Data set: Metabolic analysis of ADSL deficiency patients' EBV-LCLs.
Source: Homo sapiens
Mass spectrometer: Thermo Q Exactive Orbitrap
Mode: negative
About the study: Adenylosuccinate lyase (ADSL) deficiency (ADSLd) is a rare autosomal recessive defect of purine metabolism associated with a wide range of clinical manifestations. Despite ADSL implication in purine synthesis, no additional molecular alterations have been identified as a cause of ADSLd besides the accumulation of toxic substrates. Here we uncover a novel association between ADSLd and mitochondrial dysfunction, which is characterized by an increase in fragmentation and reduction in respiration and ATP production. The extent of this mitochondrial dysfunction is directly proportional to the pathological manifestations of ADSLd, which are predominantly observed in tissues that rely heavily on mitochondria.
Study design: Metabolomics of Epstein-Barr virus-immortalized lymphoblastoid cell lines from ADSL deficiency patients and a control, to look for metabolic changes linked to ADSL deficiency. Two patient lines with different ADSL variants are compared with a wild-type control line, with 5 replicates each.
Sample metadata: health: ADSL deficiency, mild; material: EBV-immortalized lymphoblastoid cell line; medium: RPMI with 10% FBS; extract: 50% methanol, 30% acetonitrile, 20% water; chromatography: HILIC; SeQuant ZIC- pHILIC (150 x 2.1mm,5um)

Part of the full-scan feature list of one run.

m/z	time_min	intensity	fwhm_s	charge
219.186	0.21	1.1e5	13	-
73.030	0.23	4.6e5	15	-
142.051	0.23	1.1e5	10	-
154.943	0.23	7.7e4	33	-
98.025	0.25	3.4e5	17	1
219.210	0.25	7.2e4	42	-
103.999	0.31	5.2e5	15	-
94.038	0.31	2.6e5	43	-
86.000	0.31	1.7e5	39	-
144.975	0.33	4.6e5	10	-
219.186	0.36	1.2e5	10	-
142.051	0.36	9.8e4	8	-
156.943	0.38	6.8e4	24	-
224.763	0.38	5.8e4	62	-
78.919	0.40	2.1e5	9	-
125.900	0.40	9.5e4	24	-
73.030	0.46	4.8e5	17	-
102.056	0.50	5.2e5	13	-
98.025	0.50	3.7e5	19	-
142.051	0.55	1.1e5	11	-
125.900	0.55	8.5e4	22	-
80.917	0.59	2.3e5	14	-
76.970	0.59	2.1e5	22	-
156.943	0.59	6.7e4	8	-
96.977	0.63	2.1e5	13	-
219.186	0.67	9.9e4	23	-
171.848	0.67	8.5e4	41	-
219.140	0.67	6.5e4	23	-
103.999	0.69	5.2e5	19	-
144.975	0.69	4.7e5	16	-
87.009	0.69	1.8e5	18	-
194.869	0.74	8.6e4	56	-
214.833	0.74	6.3e4	51	-
219.161	0.80	5.0e4	19	-
156.943	0.82	7.0e4	11	-
196.867	0.84	8.2e4	55	-
76.970	0.86	2.1e5	13	-
156.943	0.88	6.4e4	15	-
103.999	0.91	5.2e5	24	-
144.975	0.91	4.8e5	6	-
